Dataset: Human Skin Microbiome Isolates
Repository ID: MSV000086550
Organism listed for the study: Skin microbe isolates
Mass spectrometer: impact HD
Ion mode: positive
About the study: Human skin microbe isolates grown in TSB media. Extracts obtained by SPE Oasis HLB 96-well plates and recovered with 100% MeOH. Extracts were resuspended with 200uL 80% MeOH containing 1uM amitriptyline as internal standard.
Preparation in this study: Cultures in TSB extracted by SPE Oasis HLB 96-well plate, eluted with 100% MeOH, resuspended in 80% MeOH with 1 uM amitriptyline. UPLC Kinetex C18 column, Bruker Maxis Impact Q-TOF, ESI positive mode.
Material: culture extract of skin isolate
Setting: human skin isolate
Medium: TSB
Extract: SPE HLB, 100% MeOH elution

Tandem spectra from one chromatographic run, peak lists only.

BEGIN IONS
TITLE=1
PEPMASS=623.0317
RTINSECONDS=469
540.0035 100
623.0319 92
477.9850 38
558.0149 33
393.9644 21
475.9889 19
413.9707 16
455.9826 16
415.9652 12
331.9433 11
END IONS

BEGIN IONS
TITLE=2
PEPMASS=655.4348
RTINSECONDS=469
460.2916 100
655.4339 95
461.2962 41
445.2670 32
446.2716 16
255.1194 7
462.2835 6
478.2993 6
311.2907 5
283.2534 5
END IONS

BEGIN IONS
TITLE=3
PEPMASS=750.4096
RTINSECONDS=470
709.3821 100
710.3859 50
711.3822 49
712.3840 19
713.3857 3
693.3522 3
END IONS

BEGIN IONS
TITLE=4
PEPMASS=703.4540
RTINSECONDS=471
194.9836 100
703.4529 24
509.4540 17
645.3654 10
531.4349 7
176.9707 7
510.4659 6
401.2153 5
701.3830 4
226.9358 4
END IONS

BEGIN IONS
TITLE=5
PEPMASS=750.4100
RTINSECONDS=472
709.3819 100
711.3821 58
710.3862 54
712.3845 22
713.3927 4
693.3515 2
END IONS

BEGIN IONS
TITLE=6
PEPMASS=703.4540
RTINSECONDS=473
194.9834 100
703.4581 18
509.4557 16
645.3719 15
531.4398 9
510.4591 8
646.3764 7
345.1494 5
535.4470 5
226.9385 4
END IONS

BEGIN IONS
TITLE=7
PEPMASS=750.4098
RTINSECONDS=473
709.3820 100
711.3820 54
710.3864 49
712.3842 21
713.3838 3
END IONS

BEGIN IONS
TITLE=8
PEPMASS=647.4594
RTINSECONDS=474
647.4578 100
347.1678 14
441.2877 13
291.1015 7
147.0918 6
403.2338 5
442.2941 5
385.2184 4
608.4141 4
189.1438 4
END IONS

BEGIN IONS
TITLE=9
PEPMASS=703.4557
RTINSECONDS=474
194.9834 100
645.3723 23
703.4536 19
509.4528 17
510.4547 12
646.3719 9
228.1334 5
345.1612 4
535.4355 4
401.2113 3
END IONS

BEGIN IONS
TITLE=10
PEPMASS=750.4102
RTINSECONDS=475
709.3828 100
711.3819 54
710.3865 48
712.3855 21
713.3853 3
693.3522 3
END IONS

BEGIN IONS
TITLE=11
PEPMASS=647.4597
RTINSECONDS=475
647.4590 100
441.2868 26
347.1684 20
291.1020 8
147.0936 7
442.2883 7
591.3958 3
403.2342 3
385.2207 3
608.4188 3
END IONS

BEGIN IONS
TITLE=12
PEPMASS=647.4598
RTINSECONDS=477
647.4581 100
441.2867 18
347.1665 14
442.2906 7
291.1039 6
591.3997 4
147.0921 4
348.1702 4
608.4204 3
385.2268 3
END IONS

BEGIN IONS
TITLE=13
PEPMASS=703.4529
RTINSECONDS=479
194.9831 100
645.3724 33
703.4526 25
509.4510 19
646.3732 12
345.1525 10
196.9732 8
226.9342 8
401.2140 8
531.4422 5
END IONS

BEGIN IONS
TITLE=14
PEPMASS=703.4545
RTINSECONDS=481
194.9839 100
703.4600 18
645.3666 15
509.4551 15
646.3702 7
345.1463 6
535.4319 5
510.4504 4
195.9874 4
158.9397 4
END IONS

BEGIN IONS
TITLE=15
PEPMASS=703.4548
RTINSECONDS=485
194.9836 100
703.4539 24
509.4533 18
531.4375 7
345.1552 6
195.9874 6
510.4590 6
196.9770 5
158.9433 5
176.9683 5
END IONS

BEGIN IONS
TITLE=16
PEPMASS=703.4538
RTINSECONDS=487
194.9829 100
703.4534 23
509.4540 23
510.4569 9
158.9421 9
195.9849 8
361.1295 8
226.9362 5
401.2172 5
345.1617 4
END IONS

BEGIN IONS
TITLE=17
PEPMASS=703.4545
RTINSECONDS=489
194.9837 100
509.4557 26
703.4564 16
184.8698 5
211.1837 4
510.4536 4
549.4409 3
535.4684 3
401.2218 3
END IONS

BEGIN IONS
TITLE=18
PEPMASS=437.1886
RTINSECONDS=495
437.1888 100
229.1401 10
184.8687 10
303.1149 5
END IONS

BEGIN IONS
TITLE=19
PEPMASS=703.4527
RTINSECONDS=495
194.9837 100
703.4551 21
509.4508 21
551.3275 10
226.9352 10
510.4560 10
495.2553 8
158.9421 7
64.9418 6
575.4661 6
END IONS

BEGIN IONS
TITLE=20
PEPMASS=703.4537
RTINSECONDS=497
194.9828 100
703.4498 24
551.3298 21
607.3922 20
509.4555 18
495.2624 18
158.9409 15
663.4511 12
439.1946 10
701.4025 8
END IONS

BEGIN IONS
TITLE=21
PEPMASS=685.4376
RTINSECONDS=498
685.4374 100
END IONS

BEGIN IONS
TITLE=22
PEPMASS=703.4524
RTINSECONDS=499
194.9836 100
663.4523 41
607.3928 34
495.2646 33
551.3312 31
703.4538 22
509.4578 21
158.9424 21
439.2018 16
226.9335 12
END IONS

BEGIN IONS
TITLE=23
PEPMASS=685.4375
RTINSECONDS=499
685.4373 100
END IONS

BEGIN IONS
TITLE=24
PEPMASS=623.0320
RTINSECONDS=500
540.0045 100
623.0332 81
477.9854 34
558.0156 31
455.9828 21
393.9645 20
475.9911 20
413.9707 11
415.9661 10
351.9495 8
END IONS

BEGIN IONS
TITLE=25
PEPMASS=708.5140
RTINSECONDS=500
551.3265 100
607.3928 77
495.2636 76
663.4557 63
608.3959 37
664.4593 29
552.3286 28
496.2652 23
439.1983 8
440.2071 7
END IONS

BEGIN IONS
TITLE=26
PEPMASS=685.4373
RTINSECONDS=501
685.4373 100
END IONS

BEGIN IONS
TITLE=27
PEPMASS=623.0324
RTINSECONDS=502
540.0040 100
623.0323 95
477.9844 39
558.0164 31
475.9883 23
393.9619 23
455.9827 17
331.9437 14
415.9681 11
413.9698 11
END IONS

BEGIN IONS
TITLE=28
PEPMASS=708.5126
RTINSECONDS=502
607.3896 100
551.3257 91
495.2618 91
663.4514 83
496.2679 36
608.3929 36
552.3299 35
664.4586 32
439.1967 22
226.9345 9
END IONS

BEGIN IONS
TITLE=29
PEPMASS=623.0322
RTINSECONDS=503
540.0043 100
623.0316 98
477.9857 39
558.0151 30
455.9829 26
475.9897 24
393.9635 20
415.9640 15
331.9434 11
413.9687 11
END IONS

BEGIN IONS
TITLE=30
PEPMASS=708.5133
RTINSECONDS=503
551.3272 100
607.3914 92
663.4547 61
495.2629 57
552.3319 36
608.3955 35
664.4613 29
496.2660 22
439.1986 10
609.3915 8
END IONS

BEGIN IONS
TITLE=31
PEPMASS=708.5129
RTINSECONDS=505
607.3914 100
551.3266 92
495.2638 88
663.4545 66
552.3317 41
664.4554 41
608.3935 39
496.2659 25
439.1966 21
553.3329 10
END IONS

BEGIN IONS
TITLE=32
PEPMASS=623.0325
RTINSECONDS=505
540.0035 100
623.0317 99
558.0145 38
477.9845 37
393.9613 21
475.9903 19
455.9826 18
413.9700 13
415.9680 12
351.9525 9
END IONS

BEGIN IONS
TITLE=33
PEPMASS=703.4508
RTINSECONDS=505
495.2632 100
551.3263 85
607.3903 78
663.4528 59
194.9842 52
701.4097 30
509.4535 21
439.1960 20
703.4499 13
552.3298 12
END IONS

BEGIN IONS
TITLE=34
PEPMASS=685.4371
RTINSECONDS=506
685.4373 100
END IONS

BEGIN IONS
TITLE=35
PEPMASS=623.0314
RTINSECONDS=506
540.0045 100
623.0309 78
477.9886 38
558.0144 30
475.9886 22
393.9624 20
455.9847 16
413.9732 14
415.9639 11
331.9435 10
END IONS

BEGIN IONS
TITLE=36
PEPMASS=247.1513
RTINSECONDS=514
124.0602 100
148.0623 19
165.0910 11
107.0318 9
125.0624 6
83.0273 6
189.0944 2
END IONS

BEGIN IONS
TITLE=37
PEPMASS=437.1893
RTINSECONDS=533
437.1866 100
158.9403 10
435.2175 9
326.1964 7
90.9455 6
212.9975 6
184.8726 5
END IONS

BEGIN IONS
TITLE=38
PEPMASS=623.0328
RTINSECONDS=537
540.0041 100
623.0329 90
477.9843 34
393.9639 33
558.0191 20
475.9875 19
455.9826 14
415.9666 12
373.9552 9
351.9509 8
END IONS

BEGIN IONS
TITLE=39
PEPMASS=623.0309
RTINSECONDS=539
540.0052 100
623.0320 85
477.9881 42
558.0152 41
455.9832 27
393.9634 22
475.9920 21
415.9635 17
413.9698 15
331.9422 14
END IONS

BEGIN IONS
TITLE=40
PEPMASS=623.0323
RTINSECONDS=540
540.0046 100
623.0298 99
477.9839 44
558.0143 39
393.9637 25
455.9824 23
331.9452 22
475.9909 20
415.9661 15
351.9501 14
END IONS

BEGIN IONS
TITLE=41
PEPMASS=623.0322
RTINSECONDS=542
540.0021 100
623.0327 84
477.9854 43
558.0159 30
393.9630 25
475.9868 24
455.9834 21
413.9720 16
331.9452 15
415.9673 14
END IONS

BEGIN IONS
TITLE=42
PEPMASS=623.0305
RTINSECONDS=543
540.0029 100
623.0317 84
477.9857 31
558.0161 27
475.9866 19
455.9824 18
413.9693 14
393.9641 11
331.9441 11
541.0057 10
END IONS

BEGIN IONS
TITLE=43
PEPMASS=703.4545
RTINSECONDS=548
194.9847 100
226.9333 27
509.4525 26
701.3990 15
703.4552 13
158.9424 12
510.4503 11
535.4727 8
184.8728 6
90.9451 6
END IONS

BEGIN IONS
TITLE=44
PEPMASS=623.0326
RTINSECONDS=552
540.0046 100
623.0315 99
477.9856 34
558.0150 29
393.9630 23
475.9903 23
455.9821 16
415.9678 13
413.9702 12
331.9445 10
END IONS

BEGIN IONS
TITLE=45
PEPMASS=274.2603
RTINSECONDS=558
274.2603 100
256.2493 15
254.2346 11
88.0437 7
106.0569 5
230.2337 5
255.2324 4
END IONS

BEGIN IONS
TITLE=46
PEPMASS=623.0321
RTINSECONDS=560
540.0035 100
623.0321 92
477.9858 45
558.0155 39
393.9642 26
475.9887 24
455.9825 21
413.9711 16
331.9445 14
415.9661 12
END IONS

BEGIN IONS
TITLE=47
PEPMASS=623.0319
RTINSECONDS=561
540.0038 100
623.0302 79
477.9861 36
558.0148 32
475.9892 21
393.9641 18
455.9829 17
413.9700 14
415.9671 11
331.9428 11
END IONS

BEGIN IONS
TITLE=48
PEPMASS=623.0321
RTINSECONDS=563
540.0037 100
623.0308 90
477.9845 41
558.0155 33
393.9630 25
475.9895 24
455.9828 21
415.9662 14
413.9713 14
331.9437 13
END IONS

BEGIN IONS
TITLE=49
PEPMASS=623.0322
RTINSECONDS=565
540.0037 100
623.0307 91
477.9859 37
558.0142 31
393.9649 24
475.9897 21
455.9831 21
413.9701 13
415.9667 12
331.9430 11
END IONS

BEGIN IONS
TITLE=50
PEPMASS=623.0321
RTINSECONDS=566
540.0043 100
623.0309 87
477.9857 41
558.0166 32
393.9631 24
475.9889 23
455.9832 20
331.9436 15
413.9716 14
415.9649 13
END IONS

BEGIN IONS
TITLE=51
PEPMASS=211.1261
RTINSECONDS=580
211.1263 100
154.0500 76
138.1011 74
98.0300 73
183.1288 43
70.0300 43
114.0631 26
86.0643 24
155.1297 16
155.0559 15
END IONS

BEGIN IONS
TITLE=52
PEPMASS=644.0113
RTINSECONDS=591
644.0106 100
622.0341 16
86.0643 14
129.0764 13
171.0548 11
211.1252 11
197.1067 8
226.0998 7
86.0257 7
143.0948 7
END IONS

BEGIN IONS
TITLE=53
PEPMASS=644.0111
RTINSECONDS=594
644.0123 100
622.0219 12
115.0587 10
129.0758 9
197.1090 7
70.0293 7
71.0373 6
302.9238 6
211.1271 6
225.0775 5
END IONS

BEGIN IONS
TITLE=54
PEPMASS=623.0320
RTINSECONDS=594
540.0034 100
623.0309 97
477.9848 38
558.0151 33
393.9630 23
475.9899 22
455.9828 18
413.9702 14
415.9662 13
331.9435 11
END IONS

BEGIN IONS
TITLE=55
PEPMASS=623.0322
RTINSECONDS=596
540.0038 100
623.0318 93
477.9857 38
558.0155 31
475.9900 24
393.9635 23
455.9824 19
413.9702 14
331.9438 13
415.9657 12
END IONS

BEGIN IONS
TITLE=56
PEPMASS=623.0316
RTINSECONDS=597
540.0036 100
623.0312 90
477.9854 38
558.0154 28
475.9897 21
393.9634 20
455.9816 18
415.9647 14
413.9716 12
331.9447 10
END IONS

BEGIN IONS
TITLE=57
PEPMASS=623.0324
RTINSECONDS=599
540.0037 100
623.0311 95
477.9846 37
558.0154 32
393.9638 23
475.9900 21
455.9823 19
413.9701 14
415.9660 13
331.9431 11
END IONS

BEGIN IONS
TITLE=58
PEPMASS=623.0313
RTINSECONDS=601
540.0037 100
623.0310 92
477.9849 40
558.0136 32
393.9628 20
475.9888 19
455.9808 17
413.9700 14
415.9656 13
331.9439 13
END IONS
